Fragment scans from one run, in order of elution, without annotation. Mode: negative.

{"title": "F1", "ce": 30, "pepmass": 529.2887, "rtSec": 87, "ions": {"61.9864": 5,"95.0515": 45,"113.0938": 30,"137.0579": 34,"145.0723": 35,"155.0710": 100,"177.9565": 31,"181.1203": 54,"233.1185": 18,"328.9591": 31,"349.1866": 11,"349.1977": 32,"485.2073": 51}}

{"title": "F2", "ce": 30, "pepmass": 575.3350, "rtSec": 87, "ions": {"61.9886": 100,"111.0200": 10,"235.0874": 4,"253.0887": 19,"277.2124": 4,"278.2180": 14,"279.2296": 74}}

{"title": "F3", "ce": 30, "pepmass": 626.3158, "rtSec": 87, "ions": {"61.9880": 100,"111.0186": 12,"199.0744": 8,"626.3091": 4}}

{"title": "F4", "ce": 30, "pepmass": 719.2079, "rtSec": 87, "ions": {"111.0201": 100,"377.1154": 34,"531.1524": 51,"607.1545": 44}}

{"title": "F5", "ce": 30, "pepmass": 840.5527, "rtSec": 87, "ions": {"75.0090": 5,"103.0016": 12,"736.5289": 100,"766.5318": 60,"766.6029": 3,"780.5800": 30,"780.6041": 6,"840.5590": 44}}

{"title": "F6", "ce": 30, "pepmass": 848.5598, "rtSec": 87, "ions": {"111.0200": 6,"335.2285": 7,"736.5395": 100,"736.5897": 3,"810.6400": 3,"814.5593": 4}}

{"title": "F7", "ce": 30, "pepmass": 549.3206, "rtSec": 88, "ions": {"235.0799": 4,"253.0914": 18,"253.1299": 3,"253.2154": 100,"275.2012": 5}}

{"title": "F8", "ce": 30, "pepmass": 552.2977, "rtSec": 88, "ions": {"59.0150": 4,"61.9883": 89,"63.9922": 4,"143.0393": 6,"236.0836": 2,"253.0909": 22,"253.2113": 5,"254.0986": 5,"254.2239": 10,"255.2335": 81,"256.2353": 100,"273.1834": 10}}

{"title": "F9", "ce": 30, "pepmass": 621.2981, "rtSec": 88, "ions": {"111.0194": 100,"513.2546": 8,"577.2186": 10,"577.2428": 48}}

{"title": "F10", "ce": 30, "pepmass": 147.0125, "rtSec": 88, "ions": {"41.9999": 2,"45.9923": 3,"46.9969": 5,"61.9895": 100}}

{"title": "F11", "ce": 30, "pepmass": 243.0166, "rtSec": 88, "ions": {"61.9885": 92,"62.9851": 9,"79.9582": 4,"96.9603": 100,"112.9913": 4,"143.0049": 6,"243.0142": 8}}

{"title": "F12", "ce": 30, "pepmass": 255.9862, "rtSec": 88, "ions": {"61.9877": 8,"147.0114": 25,"174.9984": 27,"175.0075": 100}}

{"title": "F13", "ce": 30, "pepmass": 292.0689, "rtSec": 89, "ions": {"42.0014": 9,"61.9903": 37,"75.0092": 87,"79.9571": 45,"80.9605": 4,"103.0017": 27,"106.9846": 13,"111.0203": 90,"112.0233": 52,"124.0072": 100,"143.0393": 11,"208.0242": 14}}

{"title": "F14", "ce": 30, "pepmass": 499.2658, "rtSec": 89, "ions": {"111.0175": 79,"129.0542": 14,"181.0903": 67,"255.2227": 100,"387.2491": 49}}

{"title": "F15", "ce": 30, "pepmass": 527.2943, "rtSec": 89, "ions": {"111.0179": 32,"175.0081": 72,"176.0107": 16,"225.0014": 9,"225.0140": 36,"267.1740": 20,"291.1939": 52,"483.2281": 100,"527.2891": 70}}

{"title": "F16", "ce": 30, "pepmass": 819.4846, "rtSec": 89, "ions": {"289.1680": 6,"289.1820": 11,"307.1905": 100,"309.2092": 18,"741.4097": 23,"741.4415": 34,"745.5496": 37,"759.4210": 14,"759.4528": 23,"785.5515": 21,"785.5635": 9}}

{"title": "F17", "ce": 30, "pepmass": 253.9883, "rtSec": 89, "ions": {"59.0145": 11,"61.9901": 97,"63.9883": 7,"66.0031": 19,"66.0065": 7,"98.0209": 7,"147.0060": 11,"147.0145": 22,"166.0104": 12,"175.0069": 100,"178.0056": 6}}

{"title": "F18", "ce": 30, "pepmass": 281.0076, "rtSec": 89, "ions": {"59.0155": 3,"61.9893": 100,"97.0282": 2,"149.0097": 9}}

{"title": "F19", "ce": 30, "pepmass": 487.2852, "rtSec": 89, "ions": {"103.0058": 4,"113.0623": 6,"129.0548": 5,"141.0514": 4,"147.1158": 4,"161.0438": 4,"171.0692": 4,"198.0925": 4,"245.1885": 14,"251.2039": 45,"253.0939": 6,"271.1693": 7,"289.1775": 16,"307.1908": 100}}

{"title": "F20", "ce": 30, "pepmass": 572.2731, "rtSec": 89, "ions": {"61.9893": 53,"236.0945": 2,"253.0945": 15,"254.0953": 8,"275.2008": 67,"276.2051": 100,"347.2596": 3,"365.2684": 6}}

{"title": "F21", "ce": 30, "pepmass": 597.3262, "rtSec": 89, "ions": {"59.0129": 2,"111.0175": 4,"253.0957": 14,"257.2260": 3,"300.2781": 3,"301.2154": 100}}

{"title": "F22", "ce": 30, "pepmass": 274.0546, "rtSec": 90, "ions": {"75.0091": 39,"122.0421": 10,"150.0297": 100,"194.0916": 13}}

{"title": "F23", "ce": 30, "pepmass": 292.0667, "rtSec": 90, "ions": {"41.9989": 3,"61.9892": 8,"75.0072": 100,"79.9576": 15,"80.9675": 9,"103.0024": 25,"106.9792": 14,"111.0197": 21,"112.0175": 13,"112.0238": 4,"112.0441": 4,"124.0083": 62,"175.0132": 9}}

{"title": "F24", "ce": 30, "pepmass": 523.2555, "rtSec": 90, "ions": {"59.0137": 3,"161.0469": 2,"227.2054": 100,"235.0931": 6,"243.1813": 4,"253.0953": 62,"269.1608": 7,"287.1613": 22,"287.1892": 3,"287.2002": 8,"333.2052": 5,"334.2101": 5,"365.2655": 3,"523.2628": 8}}

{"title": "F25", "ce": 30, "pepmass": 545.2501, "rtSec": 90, "ions": {"151.0758": 2,"235.0883": 3,"249.1857": 100,"253.0920": 18,"275.2042": 2,"347.2587": 10,"365.2501": 2,"365.2688": 10,"501.2186": 5}}

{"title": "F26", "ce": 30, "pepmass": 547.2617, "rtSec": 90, "ions": {"155.0727": 4,"251.2024": 100,"253.0942": 16,"275.1936": 8,"447.1837": 11,"459.2544": 12,"460.2241": 5,"465.3138": 5,"474.2083": 41,"474.2451": 7,"475.2413": 25,"488.2216": 12,"503.2398": 62,"547.2626": 5}}

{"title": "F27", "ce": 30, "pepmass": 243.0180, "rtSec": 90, "ions": {"59.0177": 2,"61.9891": 72,"62.9907": 9,"73.0321": 5,"96.9623": 100,"243.0185": 9}}

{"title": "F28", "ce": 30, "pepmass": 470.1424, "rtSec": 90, "ions": {"61.9873": 47,"281.1773": 100}}

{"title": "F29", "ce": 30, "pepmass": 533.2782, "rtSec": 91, "ions": {"235.0837": 100,"251.2020": 69,"305.2459": 25}}

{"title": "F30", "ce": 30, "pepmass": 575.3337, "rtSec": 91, "ions": {"61.9889": 100,"253.0896": 18,"278.2209": 9,"279.2366": 38,"535.3112": 5}}

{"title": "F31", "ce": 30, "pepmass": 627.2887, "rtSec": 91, "ions": {"61.9894": 5,"111.0206": 10,"116.9251": 25,"275.1891": 2,"275.2084": 6,"627.2819": 100}}

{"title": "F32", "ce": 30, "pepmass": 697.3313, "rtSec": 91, "ions": {"169.0947": 36,"187.0242": 57,"573.2911": 100,"573.3028": 100}}

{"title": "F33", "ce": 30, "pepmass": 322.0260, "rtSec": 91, "ions": {"65.9990": 22,"75.0103": 40,"103.0071": 93,"112.0400": 29,"143.0408": 33,"147.0116": 100,"175.0069": 85,"224.0380": 27,"225.2571": 55,"225.8692": 55,"226.0660": 21,"227.0063": 41,"227.2199": 41,"227.2315": 14}}

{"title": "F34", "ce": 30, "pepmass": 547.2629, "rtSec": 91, "ions": {"250.1875": 5,"251.2018": 100,"253.0920": 13,"275.2036": 6,"443.2288": 7,"458.2431": 6,"459.2553": 24,"474.2047": 44,"475.2104": 5,"475.2491": 21,"475.2720": 4,"488.2138": 19,"503.2431": 69,"519.2621": 5}}

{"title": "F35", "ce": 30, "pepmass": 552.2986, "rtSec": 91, "ions": {"61.9893": 34,"115.0420": 3,"175.0006": 4,"175.0126": 5,"253.0950": 20,"254.0936": 13,"255.2321": 67,"256.2360": 100,"273.1788": 8}}

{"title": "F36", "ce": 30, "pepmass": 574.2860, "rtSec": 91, "ions": {"61.9888": 100,"275.2017": 2,"277.2154": 4,"278.2179": 9}}

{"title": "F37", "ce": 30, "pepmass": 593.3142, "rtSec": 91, "ions": {"75.0086": 28,"80.9176": 13,"103.0024": 78,"253.0897": 19,"275.0794": 15,"275.1991": 100,"357.2052": 47,"535.2928": 34}}

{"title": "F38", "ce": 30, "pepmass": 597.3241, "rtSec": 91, "ions": {"111.0183": 2,"253.0886": 15,"257.2282": 5,"301.2182": 100}}

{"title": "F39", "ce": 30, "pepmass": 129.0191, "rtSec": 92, "ions": {"41.0059": 100,"55.0202": 26,"67.0179": 85,"68.9987": 86,"69.0069": 86}}

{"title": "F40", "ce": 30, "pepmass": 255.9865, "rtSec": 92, "ions": {"147.0112": 100,"175.0084": 47}}

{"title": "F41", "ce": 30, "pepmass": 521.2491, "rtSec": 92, "ions": {"174.0194": 10,"231.2087": 15,"253.0914": 4,"275.1995": 100,"293.2444": 80}}

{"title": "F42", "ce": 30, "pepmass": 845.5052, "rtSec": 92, "ions": {"61.9882": 32,"333.2057": 96,"335.2186": 100,"809.6132": 16,"809.6400": 21,"845.4951": 33}}

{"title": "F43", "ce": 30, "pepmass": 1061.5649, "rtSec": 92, "ions": {"75.0083": 5,"103.0026": 26,"275.2062": 2,"397.1447": 1,"673.3556": 3,"681.3389": 12,"931.5254": 5,"957.5410": 19,"957.5634": 3,"957.5779": 2,"1061.5708": 100}}

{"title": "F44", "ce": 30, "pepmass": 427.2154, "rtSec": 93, "ions": {"61.9847": 5,"79.9594": 15,"96.9618": 6,"173.0979": 8,"183.1031": 8,"231.1032": 100,"329.2478": 28,"347.2544": 57,"427.2179": 25}}

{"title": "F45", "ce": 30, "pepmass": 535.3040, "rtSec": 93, "ions": {"152.9978": 5,"229.1895": 2,"253.0940": 8,"253.2128": 3,"273.1826": 4,"281.2426": 3,"307.2641": 88,"319.2303": 5,"535.2976": 100}}

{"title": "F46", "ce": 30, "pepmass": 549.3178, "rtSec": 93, "ions": {"235.0834": 3,"253.0910": 13,"253.2171": 100}}

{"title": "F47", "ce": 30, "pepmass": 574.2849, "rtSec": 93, "ions": {"61.9887": 100,"253.0978": 3,"276.2060": 2,"277.2168": 7,"278.2204": 8}}

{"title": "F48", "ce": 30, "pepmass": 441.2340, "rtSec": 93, "ions": {"59.0128": 12,"97.0323": 8,"146.0363": 19,"347.2622": 36,"365.2735": 56,"369.2469": 8,"372.2340": 15,"387.2422": 23,"387.2612": 100,"423.2310": 48}}

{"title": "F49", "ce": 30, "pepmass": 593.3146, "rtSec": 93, "ions": {"75.0089": 36,"80.9141": 10,"103.0007": 100,"229.1873": 27,"235.0797": 6,"253.0930": 46,"275.0582": 24,"275.2018": 90,"335.1072": 13,"357.1974": 92,"387.2351": 14,"387.2559": 35,"413.2825": 15}}

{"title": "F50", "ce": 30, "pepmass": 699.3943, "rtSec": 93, "ions": {"57.0329": 3,"89.0262": 2,"97.0669": 3,"151.0746": 4,"169.0836": 22,"179.0489": 2,"187.0233": 4,"187.0914": 17,"235.0722": 9,"287.0705": 4,"301.2172": 48,"397.1317": 100,"415.1438": 40,"573.3103": 4}}

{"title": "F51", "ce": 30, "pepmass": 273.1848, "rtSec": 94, "ions": {"61.9885": 30,"71.0236": 21,"98.9572": 100}}

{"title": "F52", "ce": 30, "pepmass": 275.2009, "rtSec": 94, "ions": {"59.0130": 61,"275.1995": 100}}

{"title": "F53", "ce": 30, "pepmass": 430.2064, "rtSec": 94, "ions": {"45.9956": 2,"57.9733": 3,"61.9893": 100,"83.0511": 3,"347.2573": 64,"365.2580": 18,"365.2813": 3}}

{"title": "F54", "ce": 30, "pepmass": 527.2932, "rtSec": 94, "ions": {"61.9858": 12,"152.9842": 45,"175.0056": 10,"225.0074": 82,"244.1383": 23,"253.0948": 70,"273.1847": 48,"291.1946": 100,"347.2437": 41,"483.2334": 64}}

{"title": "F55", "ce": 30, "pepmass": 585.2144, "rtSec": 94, "ions": {"253.0892": 2,"275.1967": 7,"289.1787": 3,"481.1959": 12,"481.2128": 6,"482.2088": 4,"509.1975": 100,"513.2117": 2,"525.1933": 3,"541.2187": 7}}

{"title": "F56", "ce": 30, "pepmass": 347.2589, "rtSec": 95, "ions": {"59.0149": 1,"96.9590": 1,"97.0686": 1,"107.0498": 1,"119.0499": 1,"137.0922": 1,"147.0813": 2,"161.0945": 3,"165.1281": 1,"175.1133": 1,"248.9860": 2,"259.2043": 2,"303.2659": 4,"347.2566": 100}}

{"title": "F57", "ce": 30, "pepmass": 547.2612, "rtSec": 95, "ions": {"251.1980": 94,"253.0929": 10,"432.2267": 5,"444.2305": 6,"458.2407": 6,"459.2460": 19,"460.2012": 5,"460.2237": 12,"474.2027": 56,"474.2307": 8,"475.2429": 39,"488.2313": 6,"503.2420": 100,"532.2053": 6}}

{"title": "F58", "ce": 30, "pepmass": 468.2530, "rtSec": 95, "ions": {"61.9887": 100,"101.9796": 12,"140.0359": 4,"211.1732": 9,"212.1685": 4,"255.2348": 6,"256.2426": 6,"292.1177": 4,"387.2656": 5,"450.2309": 17}}

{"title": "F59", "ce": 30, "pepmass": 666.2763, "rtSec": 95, "ions": {"199.1324": 9,"375.2318": 5,"448.3151": 9,"506.2110": 12,"536.2314": 58,"550.2419": 13,"554.2452": 41,"568.2479": 7,"568.2914": 13,"580.2552": 12,"580.2703": 67,"592.3989": 10,"598.2800": 100,"666.2749": 73}}

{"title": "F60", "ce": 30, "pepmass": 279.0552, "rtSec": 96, "ions": {"55.0223": 9,"61.9881": 20,"90.0300": 60,"124.0181": 28,"175.0151": 100}}

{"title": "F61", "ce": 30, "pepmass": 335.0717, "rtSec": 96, "ions": {"61.9884": 9,"127.0753": 7,"135.0823": 7,"155.0713": 8,"179.1401": 11,"201.1620": 12,"218.1682": 6,"219.1728": 13,"255.2099": 100,"263.2035": 9,"273.2206": 93,"277.2138": 12,"299.2026": 11,"317.2123": 12}}

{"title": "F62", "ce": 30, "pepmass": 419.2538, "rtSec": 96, "ions": {"112.0410": 2,"201.1637": 2,"227.0657": 3,"347.2531": 100,"347.3250": 3,"365.2646": 13,"365.2834": 6}}

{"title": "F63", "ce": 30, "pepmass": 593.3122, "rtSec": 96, "ions": {"75.0104": 23,"80.9165": 18,"103.0027": 49,"253.0872": 5,"275.2004": 43,"357.1936": 16,"357.2118": 58,"387.2556": 100,"533.2563": 20}}

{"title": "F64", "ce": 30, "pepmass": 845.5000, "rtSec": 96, "ions": {"61.9883": 22,"315.2014": 3,"317.2065": 4,"333.2051": 31,"335.2185": 100,"771.5721": 12,"809.6102": 5,"809.6424": 8,"813.5579": 3,"813.5966": 9}}

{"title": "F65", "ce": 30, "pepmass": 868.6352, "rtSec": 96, "ions": {"705.4747": 5,"706.4872": 16,"764.5621": 13,"794.5854": 45,"808.5822": 14,"808.6351": 100}}

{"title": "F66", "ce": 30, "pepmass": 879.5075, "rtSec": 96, "ions": {"61.9903": 8,"155.0747": 19,"181.1261": 14,"367.2162": 100,"464.3048": 11,"804.6147": 44,"805.6111": 96,"808.6241": 45}}

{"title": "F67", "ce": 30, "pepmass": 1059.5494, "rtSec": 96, "ions": {"103.0042": 45,"397.1339": 4,"545.2613": 3,"547.2203": 4,"547.2385": 24,"548.2194": 5,"681.3198": 6,"681.3510": 9,"699.3251": 9,"699.3521": 19,"722.5092": 15,"879.4489": 20,"955.5403": 24,"1059.5387": 100}}

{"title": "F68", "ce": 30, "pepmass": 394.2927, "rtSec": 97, "ions": {"59.0152": 12,"61.9867": 18,"95.0500": 3,"104.0382": 14,"113.0946": 15,"124.0051": 37,"232.1415": 5,"277.1401": 12,"332.2814": 13,"332.2964": 76,"346.2592": 45,"346.2770": 32,"364.2789": 100,"376.2018": 7}}

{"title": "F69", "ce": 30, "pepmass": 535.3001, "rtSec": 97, "ions": {"152.9938": 5,"227.0308": 3,"253.2292": 3,"307.2623": 97,"319.2217": 4,"535.3009": 100}}

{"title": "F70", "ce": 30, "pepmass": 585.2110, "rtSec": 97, "ions": {"75.0089": 2,"275.2061": 3,"289.1682": 2,"307.2661": 2,"481.1931": 12,"481.2241": 8,"509.1973": 100,"509.2444": 2,"541.2158": 12,"585.2087": 8}}

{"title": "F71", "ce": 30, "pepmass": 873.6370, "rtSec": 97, "ions": {"61.9884": 87,"335.2249": 64,"365.2706": 10,"710.5142": 23,"769.5734": 14,"810.6205": 20,"810.6458": 7,"810.6680": 37,"813.6571": 20,"823.5959": 20,"873.6381": 100}}

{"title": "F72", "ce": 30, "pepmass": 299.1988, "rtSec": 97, "ions": {"61.9874": 63,"121.0358": 59,"223.0262": 100}}

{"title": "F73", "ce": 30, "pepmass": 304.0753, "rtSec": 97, "ions": {"61.9890": 100,"165.0421": 3}}

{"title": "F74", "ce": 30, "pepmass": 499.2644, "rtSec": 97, "ions": {"467.3521": 22,"485.3698": 8,"499.2710": 100}}

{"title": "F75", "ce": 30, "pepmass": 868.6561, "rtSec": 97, "ions": {"706.4895": 4,"764.5472": 10,"794.5577": 16,"794.5939": 5,"808.5471": 8,"808.6323": 100}}

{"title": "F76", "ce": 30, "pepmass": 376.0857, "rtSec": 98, "ions": {"61.9891": 4,"97.0288": 4,"113.0253": 5,"126.0570": 100,"143.0295": 7,"182.0435": 5,"187.0188": 5,"231.1218": 3}}

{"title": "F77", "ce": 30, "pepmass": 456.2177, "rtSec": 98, "ions": {"61.9892": 100,"83.0436": 19,"412.3252": 17}}

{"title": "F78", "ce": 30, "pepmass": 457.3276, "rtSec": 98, "ions": {"61.9896": 5,"103.0041": 5,"205.1191": 6,"265.1486": 7,"395.3329": 8,"397.1276": 2,"413.3312": 24,"439.3095": 5,"439.3292": 16,"457.3318": 100}}

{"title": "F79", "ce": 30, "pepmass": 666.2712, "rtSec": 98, "ions": {"462.2305": 19,"506.2355": 4,"506.2607": 12,"536.2385": 12,"554.2574": 36,"568.2708": 25,"580.2521": 4,"580.2768": 34,"598.2660": 100}}

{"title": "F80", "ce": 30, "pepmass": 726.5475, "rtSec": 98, "ions": {"119.0319": 1,"179.0530": 2,"546.4953": 6,"726.5471": 100}}

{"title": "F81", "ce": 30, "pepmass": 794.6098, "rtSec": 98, "ions": {"89.0256": 2,"302.2260": 2,"331.2612": 3,"507.4155": 2,"614.5599": 6,"632.5641": 2,"730.9747": 4,"794.6086": 100}}

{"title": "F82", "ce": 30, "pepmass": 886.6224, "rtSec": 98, "ions": {"61.9887": 2,"103.0057": 14,"141.0167": 12,"778.5741": 65,"782.6173": 79,"812.5527": 22,"812.5967": 7,"826.5813": 7,"886.6314": 100}}

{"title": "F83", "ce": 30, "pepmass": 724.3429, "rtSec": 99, "ions": {"303.2311": 100,"304.2397": 56,"305.2450": 14,"420.2749": 12,"436.2860": 12,"438.2850": 32,"521.4458": 13,"535.3023": 9,"573.3033": 51,"615.3604": 7,"617.3128": 11,"617.3415": 8,"650.4434": 6,"661.3568": 9}}

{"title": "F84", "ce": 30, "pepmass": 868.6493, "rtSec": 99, "ions": {"628.5734": 3,"705.4794": 5,"764.5471": 7,"794.5738": 21,"806.5643": 2,"808.6309": 100,"808.7750": 2}}

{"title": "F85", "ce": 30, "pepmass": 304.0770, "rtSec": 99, "ions": {"61.9889": 100}}

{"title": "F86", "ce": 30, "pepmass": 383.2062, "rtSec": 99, "ions": {"347.2574": 100,"365.2694": 11}}

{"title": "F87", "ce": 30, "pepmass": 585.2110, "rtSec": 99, "ions": {"481.2005": 22,"509.1952": 100,"541.2240": 8}}

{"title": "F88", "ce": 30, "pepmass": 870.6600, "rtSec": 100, "ions": {"751.5441": 4,"766.5518": 6,"782.6100": 3,"796.5748": 4,"808.5768": 3,"810.6077": 8,"810.6459": 100,"810.7059": 2}}

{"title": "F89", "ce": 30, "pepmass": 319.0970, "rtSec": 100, "ions": {"59.0161": 27,"61.9876": 14,"87.0054": 28,"97.0300": 6,"97.0358": 17,"157.0867": 70,"157.1125": 52,"157.1229": 100}}

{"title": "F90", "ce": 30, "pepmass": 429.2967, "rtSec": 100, "ions": {"57.9752": 73,"59.0136": 39,"61.9889": 27,"141.0241": 27,"151.0751": 42,"163.0782": 23,"181.0847": 31,"198.0090": 23,"209.0487": 26,"243.0383": 100,"319.2256": 25,"367.3027": 53,"385.3045": 45,"429.3003": 66}}

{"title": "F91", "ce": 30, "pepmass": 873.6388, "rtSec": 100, "ions": {"61.9885": 52,"335.2129": 4,"813.6273": 2,"813.6639": 7,"823.6199": 1,"873.6476": 100}}

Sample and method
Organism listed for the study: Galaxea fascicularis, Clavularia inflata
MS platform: ABI Sciex 6600 TripleTOF
Material: whole coral holobiont
Treatment: control (27 °C)
Method: HILIC, negative mode
Time: 72 h
Sample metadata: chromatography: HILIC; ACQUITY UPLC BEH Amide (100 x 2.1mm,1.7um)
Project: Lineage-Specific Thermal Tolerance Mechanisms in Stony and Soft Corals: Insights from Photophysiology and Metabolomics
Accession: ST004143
